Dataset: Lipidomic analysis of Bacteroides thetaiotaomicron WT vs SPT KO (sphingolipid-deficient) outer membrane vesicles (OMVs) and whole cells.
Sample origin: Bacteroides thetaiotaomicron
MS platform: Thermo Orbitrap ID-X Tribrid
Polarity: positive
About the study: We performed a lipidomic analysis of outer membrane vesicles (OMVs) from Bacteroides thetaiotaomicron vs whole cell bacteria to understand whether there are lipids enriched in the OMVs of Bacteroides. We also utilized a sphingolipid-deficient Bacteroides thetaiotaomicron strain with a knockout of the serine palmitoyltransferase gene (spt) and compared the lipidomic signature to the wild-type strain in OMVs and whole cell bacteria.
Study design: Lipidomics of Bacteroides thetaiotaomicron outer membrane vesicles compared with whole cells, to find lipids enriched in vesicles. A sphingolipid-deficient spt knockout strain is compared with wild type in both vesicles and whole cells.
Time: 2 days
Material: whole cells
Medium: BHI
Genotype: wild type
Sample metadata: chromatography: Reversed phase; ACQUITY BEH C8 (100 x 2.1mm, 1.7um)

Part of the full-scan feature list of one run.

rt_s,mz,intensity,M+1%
271,898.610,1.9e5,53
271,458.323,1.7e5,36
271,942.636,7.4e4,72
271,854.584,3.6e5,49
271,436.309,1.3e5,52
271,413.301,1.1e5,-
271,594.546,4.0e5,44
271,431.312,3.1e5,27
272,394.317,2.6e5,22
272,593.596,2.4e5,44
272,411.322,2.0e5,30
272,269.284,9.4e4,-
272,638.572,2.7e5,51
272,529.374,8.8e4,-
273,419.277,4.3e5,31
273,315.180,2.4e5,16
273,455.348,1.3e5,24
273,291.232,1.1e5,27
273,352.282,9.8e4,-
273,330.300,9.8e4,-
273,247.206,8.5e4,-
273,507.329,8.2e4,-
273,253.128,8.2e4,-
273,499.374,7.5e4,-
273,463.303,2.3e5,25
273,906.673,7.8e4,-
273,702.500,3.6e5,30
273,746.526,1.4e5,37
273,365.194,1.0e5,-
273,327.230,8.1e4,-
274,377.236,1.1e5,-
274,263.198,9.1e4,-
275,325.235,1.8e5,-
275,360.363,8.6e4,-
275,298.310,3.3e5,16
275,300.326,1.1e5,28
275,768.418,1.0e5,50
275,478.293,1.0e5,-
276,422.267,3.0e5,22
276,251.047,2.6e5,10
276,555.293,2.5e5,26
276,478.224,2.2e5,22
276,546.212,2.2e5,29
276,484.241,2.1e5,23
276,524.230,1.8e5,23
276,560.227,1.2e5,-
276,538.245,1.1e5,30
276,608.182,9.9e4,30
276,614.199,9.8e4,21
276,573.304,8.4e4,34
276,311.294,2.1e5,20
276,622.198,9.8e4,25
276,280.300,7.7e4,22
277,336.287,3.7e5,24
277,314.305,1.6e5,21
277,399.272,1.4e5,24
277,398.363,2.0e5,26
277,358.332,1.8e5,23
277,295.227,1.1e5,22
277,502.293,1.7e5,28
278,344.280,2.9e5,19
278,498.283,1.4e5,25
279,300.326,9.9e4,-
279,319.224,9.6e4,17
279,350.303,1.0e5,-
279,456.276,8.2e4,29
280,328.321,1.1e5,21
280,285.242,9.8e4,-
280,732.547,2.0e5,38
280,776.574,1.0e5,38
280,372.347,8.9e4,27
281,644.495,4.6e5,38
281,688.521,2.9e5,40
281,509.331,8.9e4,33
282,380.337,4.7e5,18
282,352.285,2.1e5,22
282,374.267,9.6e4,-
282,239.149,8.6e4,-
282,389.215,3.0e5,14
282,384.260,1.2e5,-
282,253.214,1.1e5,-
282,677.372,1.3e5,32
283,345.240,8.3e4,32
284,340.285,1.1e5,22
284,560.416,1.1e5,34
284,604.442,8.9e4,38
284,428.337,4.7e5,23
284,384.311,3.7e5,23
284,472.363,3.1e5,26
284,411.311,1.8e5,25
284,516.390,1.5e5,29
284,447.149,1.5e5,21
284,275.258,1.5e5,20
284,411.188,1.1e5,24
284,451.363,8.1e4,18
285,319.284,4.4e5,17
285,407.337,3.8e5,29
285,385.179,2.0e5,26
285,363.196,1.6e5,16
285,329.245,1.4e5,18
285,336.311,1.2e5,17
285,443.214,1.1e5,22
285,515.136,1.0e5,22
285,461.165,8.7e4,25
286,500.358,1.2e5,30
286,571.432,9.9e4,35
286,327.253,7.5e4,-
286,305.247,1.3e5,18
286,302.245,8.0e4,-
286,456.332,3.0e5,29
287,325.271,1.3e5,19
287,299.258,1.1e5,22
287,404.301,7.5e4,-
287,399.358,2.6e5,22
287,421.340,1.5e5,20
287,242.248,7.6e4,-
288,412.306,3.0e5,23
288,308.256,1.1e5,23
289,391.306,1.3e5,20
289,369.261,1.1e5,27
289,413.287,8.9e4,-
289,209.102,8.9e4,-
289,253.128,3.3e5,9
289,435.332,2.3e5,25
289,367.246,2.2e5,17
289,457.314,9.9e4,26
289,433.314,8.1e4,60
290,760.542,2.1e5,40
290,716.516,5.7e5,41
290,312.362,9.4e4,-
291,374.303,9.3e4,25
292,443.313,1.1e5,30
292,277.214,9.4e4,-
292,281.245,8.0e4,-
292,407.171,2.0e5,12
293,476.275,4.9e5,21
293,436.282,2.3e5,21
293,498.257,1.7e5,27
293,538.245,1.4e5,27
293,313.274,1.4e5,22
293,552.261,9.9e4,25
293,628.215,8.6e4,25
293,622.198,8.6e4,29
293,492.240,2.4e5,20
293,560.227,2.0e5,19
293,574.243,9.7e4,21
294,285.221,1.3e5,24
294,494.369,2.0e5,29
294,451.225,2.0e5,32
294,280.263,3.8e5,17
294,382.293,3.0e5,21
294,312.326,9.6e4,19
294,263.237,7.6e4,-
295,302.245,3.3e5,18
295,520.395,1.1e5,57
295,360.311,8.7e4,-
295,506.405,2.5e5,25
296,314.342,2.9e5,20
296,639.398,8.5e4,68
296,661.411,7.7e4,65
296,515.319,1.5e5,28
296,366.300,7.6e4,-
296,834.615,1.2e5,42
296,480.309,1.1e5,24
297,790.589,1.7e5,38
297,617.385,1.0e5,98
297,420.332,5.8e5,22
297,746.563,3.5e5,36
297,299.258,1.3e5,19
297,595.372,1.1e5,82
297,403.306,9.4e4,39
298,702.537,4.9e5,42
298,573.359,1.4e5,65
298,474.884,8.1e4,-
298,392.314,1.6e5,-
298,551.345,1.3e5,74
299,1040.631,9.7e4,65
299,529.332,9.1e4,62
299,336.326,7.5e4,26
299,439.389,2.0e5,41
299,996.605,1.2e5,72
299,376.319,1.0e5,-
299,507.319,9.6e4,63
300,421.353,3.8e5,25
300,239.149,1.9e5,12
300,952.579,1.5e5,59
300,403.231,2.7e5,14
300,908.552,1.7e5,56
300,267.163,1.6e5,18
300,479.124,1.6e5,21
300,403.138,1.4e5,16
300,299.189,1.3e5,18
300,349.166,1.3e5,18
300,417.154,1.2e5,22
300,411.137,1.2e5,20
300,397.121,1.1e5,-
300,465.109,1.0e5,21
300,521.112,8.8e4,-
300,507.097,8.3e4,-
300,327.184,7.9e4,-
